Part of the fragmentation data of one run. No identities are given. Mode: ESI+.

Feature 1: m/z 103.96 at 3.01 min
#peak_mz, height
58.065, 748
61.040, 315
62.982, 857
66.954, 301
72.081, 477
74.096, 1000

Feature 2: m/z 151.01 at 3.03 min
#peak_mz, height
64.927, 558
89.060, 149
123.964, 75
127.996, 1000
151.011, 211

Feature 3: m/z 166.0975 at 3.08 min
#peak_mz, height
83.060, 126
124.087, 1000
166.098, 168

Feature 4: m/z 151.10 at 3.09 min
#peak_mz, height
64.927, 591
89.060, 105
96.130, 44
101.942, 48
123.964, 85
127.996, 1000

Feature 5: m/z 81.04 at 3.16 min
#peak_mz, height
53.998, 433
54.034, 1000

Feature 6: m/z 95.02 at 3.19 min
#peak_mz, height
53.998, 1000
54.034, 773

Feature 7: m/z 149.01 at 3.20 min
#peak_mz, height
62.929, 541
121.967, 90
125.998, 1000

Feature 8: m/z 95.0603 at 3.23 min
#peak_mz, height
53.998, 1000
54.034, 755
95.060, 199

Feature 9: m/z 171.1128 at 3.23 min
#peak_mz, height
55.054, 128
57.057, 114
72.045, 326
84.081, 56
89.071, 157
108.080, 52
112.076, 41
125.108, 1000
171.113, 929

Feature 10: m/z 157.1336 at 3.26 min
#peak_mz, height
70.065, 439
72.080, 123
88.075, 48
96.081, 309
113.107, 1000
114.091, 188
157.134, 106

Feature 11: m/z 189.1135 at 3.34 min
#peak_mz, height
66.034, 417
107.060, 1000
148.087, 389
189.113, 775

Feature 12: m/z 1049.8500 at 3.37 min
#peak_mz, height
89.005, 340
91.002, 102
115.021, 132
143.016, 1000
144.019, 179
145.011, 327
161.027, 81
329.213, 173
330.218, 74
331.211, 82

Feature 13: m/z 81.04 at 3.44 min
#peak_mz, height
53.998, 366
54.034, 1000
55.017, 63
57.069, 56

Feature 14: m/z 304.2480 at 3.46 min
#peak_mz, height
53.002, 66
55.054, 124
69.070, 861
111.116, 1000
199.169, 135

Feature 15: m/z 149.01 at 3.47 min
#peak_mz, height
59.049, 48
62.929, 379
73.065, 119
121.967, 57
125.998, 1000

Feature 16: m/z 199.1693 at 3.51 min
#peak_mz, height
53.003, 99
55.055, 129
69.070, 1000
111.116, 689

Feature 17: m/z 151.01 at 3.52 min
#peak_mz, height
64.927, 646
84.110, 67
89.060, 136
123.965, 74
127.996, 1000
151.011, 151

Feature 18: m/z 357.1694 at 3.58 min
#peak_mz, height
65.039, 101
91.054, 357
119.050, 1000

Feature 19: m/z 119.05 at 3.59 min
#peak_mz, height
59.055, 40
65.039, 353
91.054, 1000
119.049, 447

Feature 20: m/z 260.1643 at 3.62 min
#peak_mz, height
94.065, 460
111.044, 1000
146.060, 138
186.091, 152
204.103, 172
260.163, 160

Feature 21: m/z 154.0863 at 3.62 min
#peak_mz, height
65.039, 139
67.054, 513
85.065, 1000
112.076, 117
113.060, 327

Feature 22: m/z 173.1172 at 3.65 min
#peak_mz, height
53.003, 45
57.070, 60
67.054, 300
71.049, 44
85.065, 835
95.049, 47
105.070, 41
113.060, 1000

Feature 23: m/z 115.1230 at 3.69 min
#peak_mz, height
55.054, 328
57.057, 79
72.081, 1000
74.096, 210
98.096, 50
115.123, 63

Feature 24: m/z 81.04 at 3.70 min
#peak_mz, height
53.998, 493
54.034, 1000

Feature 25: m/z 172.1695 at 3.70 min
#peak_mz, height
53.002, 17
57.070, 84
60.044, 160
62.929, 31
107.951, 38
116.107, 220
126.110, 13
130.159, 161
130.967, 15
172.169, 1000

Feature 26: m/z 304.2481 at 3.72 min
#peak_mz, height
53.003, 53
55.055, 120
69.070, 787
111.116, 1000
199.169, 131

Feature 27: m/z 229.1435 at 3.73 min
#peak_mz, height
55.055, 177
67.054, 60
83.049, 1000
85.065, 41
95.085, 75
103.039, 47
113.024, 61
113.060, 104
141.091, 148
151.074, 62

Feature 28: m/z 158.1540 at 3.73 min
#peak_mz, height
53.003, 20
57.070, 121
58.065, 16
70.065, 53
72.080, 84
98.097, 33
100.076, 19
102.091, 345
114.092, 24
158.155, 1000

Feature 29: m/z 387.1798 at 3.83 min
#peak_mz, height
53.039, 71
69.034, 55
79.055, 108
91.054, 109
93.070, 106
103.055, 72
105.070, 1000
119.050, 130
121.065, 96

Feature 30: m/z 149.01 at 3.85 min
#peak_mz, height
59.049, 47
62.929, 515
73.065, 48
121.965, 54
125.997, 1000
149.014, 246

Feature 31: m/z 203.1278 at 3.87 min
#peak_mz, height
57.070, 113
59.049, 153
87.044, 247
101.060, 626
111.044, 1000
158.155, 271
185.117, 107

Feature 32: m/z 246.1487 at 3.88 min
#peak_mz, height
94.065, 358
111.044, 1000
146.060, 171
158.096, 69
186.091, 181
204.103, 134
246.149, 176

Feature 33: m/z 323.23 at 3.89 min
#peak_mz, height
62.929, 318
174.121, 65
187.883, 1000
210.900, 101
276.814, 521
299.832, 248

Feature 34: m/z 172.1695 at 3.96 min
#peak_mz, height
53.003, 13
57.070, 106
60.044, 188
74.096, 15
116.107, 203
130.159, 168
172.169, 1000

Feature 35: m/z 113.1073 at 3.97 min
#peak_mz, height
56.050, 72
58.066, 112
67.054, 79
70.065, 1000
72.081, 68
79.054, 56
95.060, 167
96.081, 540
113.107, 366

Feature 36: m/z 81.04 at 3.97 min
#peak_mz, height
53.998, 405
54.034, 1000

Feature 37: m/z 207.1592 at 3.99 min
#peak_mz, height
55.055, 58
57.070, 104
59.049, 249
73.065, 1000
83.061, 62
89.060, 346
124.087, 92
131.107, 61
133.086, 61
165.113, 76

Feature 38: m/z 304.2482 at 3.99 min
#peak_mz, height
53.003, 53
55.055, 125
69.070, 732
111.117, 1000
199.168, 98

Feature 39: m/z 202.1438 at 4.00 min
#peak_mz, height
55.055, 99
102.091, 54
114.128, 1000
156.139, 157
160.133, 177

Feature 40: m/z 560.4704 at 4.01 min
#peak_mz, height
387.178, 257
432.242, 222
515.412, 846
516.412, 238
517.416, 82
520.331, 69
532.437, 738
533.441, 263
534.447, 76
560.474, 1000

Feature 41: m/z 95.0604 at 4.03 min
#peak_mz, height
53.998, 1000
54.034, 677
67.054, 41
95.060, 161

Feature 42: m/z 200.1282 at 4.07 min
#peak_mz, height
55.055, 1000
76.039, 672
81.070, 163
83.086, 209
97.101, 581
125.096, 406
159.157, 625
165.091, 689
183.103, 180
200.129, 327

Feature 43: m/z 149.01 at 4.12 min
#peak_mz, height
62.929, 452
73.064, 51
125.998, 1000
149.014, 250

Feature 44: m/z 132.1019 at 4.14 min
#peak_mz, height
57.969, 44
62.929, 66
70.065, 547
72.081, 263
86.096, 56
88.076, 1000
101.990, 49
112.877, 54
114.091, 299
132.103, 341

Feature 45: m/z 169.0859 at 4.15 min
#peak_mz, height
69.034, 260
81.070, 156
85.065, 133
99.080, 169
109.065, 499
111.044, 1000
123.081, 422
127.075, 503
151.075, 134
169.085, 624

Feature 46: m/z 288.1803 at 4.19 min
#peak_mz, height
69.070, 204
91.054, 199
105.070, 153
135.080, 199
151.075, 250
189.128, 176
207.140, 168
217.123, 225
235.133, 1000
253.144, 639

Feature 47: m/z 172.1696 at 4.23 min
#peak_mz, height
53.002, 27
57.070, 92
60.045, 193
67.054, 24
74.096, 27
109.101, 11
116.107, 211
130.159, 137
172.169, 1000

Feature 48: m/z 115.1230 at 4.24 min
#peak_mz, height
55.054, 363
57.058, 70
72.081, 1000
74.097, 198
98.096, 44
115.123, 46

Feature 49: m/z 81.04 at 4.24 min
#peak_mz, height
53.998, 429
54.034, 1000

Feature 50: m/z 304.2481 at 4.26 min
#peak_mz, height
53.003, 61
55.055, 127
69.070, 701
84.044, 42
91.054, 41
111.116, 1000
199.169, 142

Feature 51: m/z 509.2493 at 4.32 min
#peak_mz, height
115.054, 308
132.058, 69
137.059, 249
143.049, 105
160.053, 115
171.046, 63
175.077, 57
203.069, 360
288.159, 1000
464.196, 110

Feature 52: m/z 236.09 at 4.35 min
#peak_mz, height
62.929, 196
64.928, 231
118.041, 42
133.064, 110
161.060, 224
171.869, 56
189.880, 1000
212.898, 546

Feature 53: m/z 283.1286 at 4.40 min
#peak_mz, height
84.044, 512
84.081, 125
91.054, 87
109.064, 1000
129.065, 68
130.050, 387
137.059, 398
147.076, 76
154.087, 127
178.085, 257

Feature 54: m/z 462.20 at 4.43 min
#peak_mz, height
135.044, 141
139.039, 143
153.054, 188
209.118, 1000
251.127, 642
269.136, 172

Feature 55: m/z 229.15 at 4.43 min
#peak_mz, height
82.065, 45
84.081, 1000
148.039, 160
166.051, 172
184.061, 163

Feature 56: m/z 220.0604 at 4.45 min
#peak_mz, height
89.038, 199
91.054, 306
116.050, 151
117.057, 109
118.065, 443
146.060, 370
174.055, 481
187.883, 186
192.065, 699
220.060, 1000

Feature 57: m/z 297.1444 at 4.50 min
#peak_mz, height
80.049, 136
84.081, 414
134.096, 1000
146.097, 157
192.103, 464
197.129, 115
209.127, 67
239.138, 305
251.139, 90
255.135, 135

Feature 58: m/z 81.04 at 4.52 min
#peak_mz, height
53.998, 354
54.034, 1000

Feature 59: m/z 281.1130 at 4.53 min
#peak_mz, height
53.039, 360
68.050, 316
79.054, 217
84.045, 643
95.049, 99
107.049, 577
114.055, 169
142.050, 105
152.071, 96
170.044, 1000

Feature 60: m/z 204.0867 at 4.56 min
#peak_mz, height
73.028, 265
74.024, 417
84.045, 286
88.039, 795
101.023, 721
116.071, 1000
129.054, 399
130.050, 324
158.045, 583
162.077, 706

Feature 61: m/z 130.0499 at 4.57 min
#peak_mz, height
56.050, 102
84.045, 1000
130.050, 105

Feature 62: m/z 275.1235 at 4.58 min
#peak_mz, height
55.018, 240
61.011, 187
70.065, 537
73.028, 402
84.045, 363
101.023, 1000
116.071, 529
118.050, 199
129.055, 574
138.056, 208

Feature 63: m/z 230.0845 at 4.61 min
#peak_mz, height
98.060, 226
106.065, 105
120.080, 112
121.089, 154
126.092, 463
136.075, 218
152.071, 1000
167.095, 740
168.066, 272
185.129, 334

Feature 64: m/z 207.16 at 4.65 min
#peak_mz, height
55.054, 242
57.070, 308
89.060, 1000
101.096, 159
124.087, 138
125.096, 166
132.045, 184
133.086, 141
165.113, 184
166.051, 273

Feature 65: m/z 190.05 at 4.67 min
#peak_mz, height
69.070, 47
72.081, 41
89.039, 189
97.065, 44
114.091, 46
116.050, 219
162.055, 1000
190.049, 412

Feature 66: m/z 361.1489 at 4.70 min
#peak_mz, height
81.070, 81
91.054, 105
94.042, 82
107.085, 70
109.064, 1000
121.065, 126
123.081, 69
149.095, 120
167.107, 155
185.116, 62

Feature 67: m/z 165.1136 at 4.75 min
#peak_mz, height
66.034, 379
83.060, 91
101.025, 46
107.060, 1000
124.087, 569
148.087, 635
165.113, 317

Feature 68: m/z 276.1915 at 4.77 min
#peak_mz, height
84.081, 1000
126.092, 690
189.121, 57
213.125, 140
231.133, 168

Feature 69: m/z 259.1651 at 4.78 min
#peak_mz, height
55.054, 122
82.065, 110
83.049, 129
84.044, 49
84.081, 125
100.075, 575
108.080, 58
126.091, 216
215.140, 234
259.167, 1000

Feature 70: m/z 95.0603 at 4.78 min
#peak_mz, height
53.998, 1000
54.034, 622
95.060, 192

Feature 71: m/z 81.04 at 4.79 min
#peak_mz, height
53.998, 402
54.034, 1000

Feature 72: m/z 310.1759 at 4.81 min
#peak_mz, height
83.060, 69
84.045, 713
85.029, 73
91.054, 456
129.066, 145
130.050, 1000
136.075, 115
147.077, 102
248.091, 82
265.120, 131

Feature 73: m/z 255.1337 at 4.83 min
#peak_mz, height
56.050, 90
81.034, 198
84.044, 598
84.081, 1000
109.029, 205
130.050, 477
130.087, 62
150.091, 732
213.122, 390
255.134, 554

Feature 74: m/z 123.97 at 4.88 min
#peak_mz, height
80.049, 79
82.945, 1000
83.060, 940
96.044, 144

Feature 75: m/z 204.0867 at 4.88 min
#peak_mz, height
69.070, 710
74.024, 303
84.044, 256
88.039, 468
101.023, 132
116.071, 724
129.054, 111
140.071, 1000
158.046, 345
162.077, 486

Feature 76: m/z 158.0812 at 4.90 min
#peak_mz, height
55.054, 843
57.070, 58
70.065, 173
72.081, 167
83.049, 1000
84.044, 60
98.060, 149
98.096, 194
116.070, 68
158.081, 125

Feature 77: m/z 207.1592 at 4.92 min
#peak_mz, height
55.054, 254
57.070, 244
83.060, 77
89.060, 1000
101.096, 88
124.088, 151
133.086, 179
148.039, 72
165.113, 239
166.050, 263

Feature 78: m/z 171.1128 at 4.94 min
#peak_mz, height
57.057, 123
72.045, 159
84.044, 341
84.081, 102
108.081, 135
112.075, 84
125.108, 1000
130.050, 161
130.087, 161
171.113, 967

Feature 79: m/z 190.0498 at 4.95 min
#peak_mz, height
89.038, 211
116.050, 260
134.060, 50
162.055, 1000
190.049, 446

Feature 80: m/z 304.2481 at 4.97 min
#peak_mz, height
53.003, 54
55.055, 137
69.070, 768
85.028, 170
111.116, 1000
199.168, 111

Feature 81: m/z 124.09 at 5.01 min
#peak_mz, height
82.945, 181
83.060, 141
96.044, 33
124.087, 1000

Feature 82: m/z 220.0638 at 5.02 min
#peak_mz, height
56.050, 401
81.057, 47
84.044, 582
88.039, 936
112.040, 63
130.050, 1000
178.054, 48
187.883, 84

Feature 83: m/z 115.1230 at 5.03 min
#peak_mz, height
55.054, 356
57.058, 69
72.081, 1000
74.097, 120
115.123, 57

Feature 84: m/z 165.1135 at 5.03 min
#peak_mz, height
66.034, 304
83.061, 60
107.060, 1000
124.087, 501
148.087, 487
165.113, 265

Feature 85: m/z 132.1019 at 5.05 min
#peak_mz, height
55.054, 692
60.045, 270
70.065, 366
72.044, 322
72.081, 975
73.065, 576
88.075, 692
90.091, 463
114.091, 1000
132.102, 515

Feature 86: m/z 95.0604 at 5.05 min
#peak_mz, height
53.998, 1000
54.034, 681
95.060, 202

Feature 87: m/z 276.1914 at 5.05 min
#peak_mz, height
84.081, 1000
126.091, 671
185.129, 87
213.124, 127
231.133, 208

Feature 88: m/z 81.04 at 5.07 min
#peak_mz, height
53.998, 428
54.034, 1000

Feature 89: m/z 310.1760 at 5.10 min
#peak_mz, height
83.060, 52
84.044, 669
85.029, 102
91.054, 459
129.065, 134
130.050, 1000
136.075, 131
147.077, 122
248.090, 65
265.120, 120

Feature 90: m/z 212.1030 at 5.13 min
#peak_mz, height
56.050, 76
58.066, 106
72.081, 83
83.060, 225
90.091, 62
109.076, 185
123.011, 73
124.087, 1000
166.097, 235
170.093, 197

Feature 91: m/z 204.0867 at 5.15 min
#peak_mz, height
69.070, 417
74.024, 357
84.044, 353
88.039, 885
101.023, 521
116.071, 1000
130.050, 308
140.071, 522
158.045, 642
162.076, 678

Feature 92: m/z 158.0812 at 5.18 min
#peak_mz, height
55.054, 784
70.065, 155
72.081, 146
83.049, 1000
84.044, 251
98.060, 191
98.096, 181
112.076, 218
116.071, 53
158.081, 281

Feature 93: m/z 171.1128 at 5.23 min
#peak_mz, height
57.057, 104
72.045, 145
84.045, 403
84.081, 90
89.071, 72
108.080, 109
125.108, 1000
130.050, 173
130.087, 126
171.113, 888

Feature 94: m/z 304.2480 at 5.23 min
#peak_mz, height
53.003, 62
55.055, 119
69.070, 831
85.029, 194
111.117, 1000
199.168, 138

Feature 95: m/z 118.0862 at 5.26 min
#peak_mz, height
58.066, 942
72.044, 143
76.076, 932
100.075, 1000
118.086, 126

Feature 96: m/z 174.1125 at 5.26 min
#peak_mz, height
55.054, 46
56.050, 62
86.060, 60
86.096, 167
100.038, 46
100.075, 1000
128.107, 98
156.102, 110

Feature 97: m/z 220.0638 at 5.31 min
#peak_mz, height
56.050, 471
62.929, 43
81.057, 57
84.044, 563
88.039, 1000
112.039, 67
130.050, 848
178.053, 61
187.882, 105
196.885, 48

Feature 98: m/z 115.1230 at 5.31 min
#peak_mz, height
55.054, 382
57.058, 61
72.081, 1000
74.097, 122
98.096, 44
115.123, 48

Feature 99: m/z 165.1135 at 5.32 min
#peak_mz, height
66.034, 357
83.060, 62
101.079, 64
107.060, 1000
124.087, 597
148.087, 582
165.113, 328

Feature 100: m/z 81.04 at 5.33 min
#peak_mz, height
53.998, 337
54.034, 1000

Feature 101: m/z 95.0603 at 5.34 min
#peak_mz, height
53.998, 1000
54.034, 694
95.060, 170

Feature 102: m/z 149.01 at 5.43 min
#peak_mz, height
59.049, 60
62.929, 478
73.064, 96
106.053, 171
125.998, 1000
134.048, 380

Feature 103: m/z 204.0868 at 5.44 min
#peak_mz, height
69.070, 454
74.024, 382
84.045, 596
88.039, 766
101.023, 385
116.071, 1000
126.055, 491
140.071, 484
158.045, 427
162.076, 554

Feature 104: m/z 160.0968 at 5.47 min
#peak_mz, height
55.055, 79
56.050, 82
57.070, 46
72.081, 120
86.060, 95
98.060, 61
98.096, 136
100.075, 1000
142.086, 74
160.097, 142

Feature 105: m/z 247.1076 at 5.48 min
#peak_mz, height
84.044, 139
85.029, 44
91.054, 151
103.054, 58
130.066, 1000
136.076, 113
172.076, 54

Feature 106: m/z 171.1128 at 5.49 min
#peak_mz, height
56.050, 73
57.057, 122
72.045, 102
84.045, 503
84.081, 115
108.080, 72
125.108, 1000
130.050, 283
130.087, 140
171.113, 854

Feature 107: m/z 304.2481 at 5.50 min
#peak_mz, height
53.003, 56
55.055, 139
69.070, 834
85.029, 268
111.116, 1000
130.065, 64
199.168, 130

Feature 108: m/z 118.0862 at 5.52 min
#peak_mz, height
58.066, 1000
72.044, 147
76.076, 899
100.075, 902
118.086, 101

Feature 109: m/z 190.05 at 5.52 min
#peak_mz, height
89.038, 184
116.050, 249
134.059, 42
144.102, 42
162.055, 1000
190.049, 472

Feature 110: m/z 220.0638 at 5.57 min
#peak_mz, height
56.050, 421
81.057, 53
84.044, 525
88.039, 1000
112.040, 72
130.050, 964
178.052, 44
187.883, 95
196.885, 47

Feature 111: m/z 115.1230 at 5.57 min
#peak_mz, height
55.055, 371
57.058, 74
72.081, 1000
74.096, 144
115.123, 53

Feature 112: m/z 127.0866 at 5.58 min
#peak_mz, height
67.042, 69
68.050, 233
82.065, 60
86.096, 82
96.068, 80
109.076, 1000
127.087, 593

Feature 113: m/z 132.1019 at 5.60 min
#peak_mz, height
55.055, 736
60.045, 297
70.065, 261
72.045, 281
72.081, 890
73.065, 422
88.075, 524
90.091, 480
114.091, 1000
132.102, 280

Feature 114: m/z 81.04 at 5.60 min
#peak_mz, height
53.998, 475
54.034, 1000

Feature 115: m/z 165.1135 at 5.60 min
#peak_mz, height
66.034, 312
83.049, 41
83.060, 94
101.079, 76
107.060, 1000
124.087, 537
148.087, 647
165.113, 272

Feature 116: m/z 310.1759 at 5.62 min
#peak_mz, height
83.060, 72
84.044, 667
91.054, 438
129.065, 116
130.050, 1000
136.075, 136
147.077, 98
247.108, 47
248.091, 80
265.120, 136

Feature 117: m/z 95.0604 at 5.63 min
#peak_mz, height
53.998, 1000
54.034, 750
95.060, 343

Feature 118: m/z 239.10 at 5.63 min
#peak_mz, height
64.927, 61
110.060, 67
119.085, 60
151.085, 100
191.881, 111
194.042, 212
239.099, 1000

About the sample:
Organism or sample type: Homo sapiens
Acquired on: Q Exactive
This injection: smoking: NonSmoker; method: pHILIC, Q Exactive, positive mode MS/MS; material: urine; clinical group: resistant hypertension patients; extract: chloroform/methanol/water (1:3:1)
Title: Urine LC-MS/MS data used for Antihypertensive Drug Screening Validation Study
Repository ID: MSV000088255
